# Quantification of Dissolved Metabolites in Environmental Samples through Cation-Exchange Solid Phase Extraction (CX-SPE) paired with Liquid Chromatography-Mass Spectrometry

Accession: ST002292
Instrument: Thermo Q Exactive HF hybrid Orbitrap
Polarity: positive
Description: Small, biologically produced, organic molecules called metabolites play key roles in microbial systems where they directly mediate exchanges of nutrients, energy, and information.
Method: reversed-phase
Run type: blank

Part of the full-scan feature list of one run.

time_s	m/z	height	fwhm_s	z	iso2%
294	301.102	3.3e5	4	1	-
294	237.083	2.6e5	4	2	-
294	163.579	2.4e5	3	2	-
294	296.052	2.3e5	4	1	29
294	399.144	1.7e5	3	1	-
294	216.096	1.6e5	23	-	-
294	130.542	1.6e5	4	-	-
294	137.112	1.3e5	4	-	-
294	226.160	1.0e5	4	-	-
294	159.041	9.0e4	4	-	-
294	153.051	8.1e4	4	-	-
294	140.050	6.5e4	3	-	-
294	579.239	5.8e4	2	-	-
294	140.048	5.4e4	2	-	-
294	440.171	2.5e5	3	1	-
294	220.589	2.4e5	3	2	-
294	200.076	2.3e5	3	2	-
294	111.541	1.9e5	52	-	-
294	483.097	1.5e5	4	1	-
294	317.075	1.5e5	4	-	-
294	132.078	1.3e5	4	-	-
294	143.066	1.2e5	4	-	-
294	175.117	9.7e4	3	-	-
294	617.186	8.4e4	3	-	-
294	564.360	8.2e4	15	-	-
294	283.065	7.6e4	4	-	-
294	160.562	6.4e4	5	-	-
294	203.084	5.9e4	2	-	-
294	121.083	5.9e4	4	-	-
294	290.104	4.9e4	3	-	-
294	148.552	1.5e5	3	-	-
294	342.129	1.5e5	4	-	-
294	123.097	9.9e4	4	-	-
294	223.000	8.7e4	5	-	-
294	445.150	6.5e4	3	-	-
294	281.027	6.3e4	3	-	-
294	257.596	5.6e4	5	-	-
294	213.544	5.1e4	5	-	-
295	390.034	1.3e5	5	-	-
295	234.158	1.3e5	5	-	-
295	152.071	1.0e5	4	-	-
295	300.096	9.3e4	3	-	-
295	173.564	8.7e4	5	-	-
295	152.095	7.5e4	4	-	-
295	305.075	6.2e4	3	-	-
295	341.291	6.1e4	3	-	-
295	328.063	5.5e4	4	-	-
295	150.552	2.6e5	4	-	-
295	172.146	2.5e5	5	-	-
295	177.055	1.3e5	10	-	-
295	179.090	8.2e4	4	-	-
295	123.117	7.7e4	21	-	-
295	380.005	7.6e4	5	-	-
295	216.207	5.3e4	5	-	-
295	166.592	6.9e4	4	-	-
295	264.048	6.4e4	5	-	-
296	250.051	1.2e5	5	-	-
296	150.085	1.0e5	6	-	-
296	326.085	7.9e4	2	-	-
296	245.096	5.2e4	8	-	-
296	183.988	6.7e4	3	-	-
296	141.107	6.4e4	4	-	-
296	256.191	5.9e4	3	-	-
297	273.127	2.4e5	4	1	-
297	102.533	2.3e5	4	-	-
297	274.201	1.5e5	3	-	-
297	223.000	6.1e4	17	-	-
297	209.154	5.1e4	6	-	-
297	153.091	8.7e4	7	-	-
297	174.538	6.1e4	4	-	-
297	227.983	9.9e4	184	-	-
298	188.564	3.6e5	3	2	-
298	188.165	1.1e5	4	-	-
299	183.989	5.8e4	5	-	-
299	141.051	2.2e5	369	-	-
299	149.060	9.7e4	5	-	-
300	188.564	3.6e5	3	-	-
301	250.086	1.2e5	3	1	-
301	608.386	5.0e4	15	-	-
302	102.533	2.7e5	5	-	-
303	254.118	1.6e5	3	-	-
303	102.041	8.0e4	33	-	-
304	183.988	5.9e4	6	-	-
304	99.014	5.2e4	8	-	-
306	111.044	9.8e4	4	-	-
306	195.065	6.8e4	4	-	-
306	102.533	3.2e5	5	-	-
306	178.550	4.9e4	2	-	-
307	241.088	7.1e4	3	-	-
307	175.573	3.2e5	3	2	-
307	268.086	3.1e5	3	1	-
307	189.112	3.0e5	3	1	-
307	171.102	2.7e5	3	1	-
307	125.096	1.4e5	3	-	-
307	284.058	7.2e4	3	-	-
307	211.094	5.8e4	4	-	-
307	221.060	3.1e5	3	1	-
307	309.112	2.2e5	3	1	-
308	152.017	1.7e5	126	-	-
308	162.091	1.1e5	4	-	-
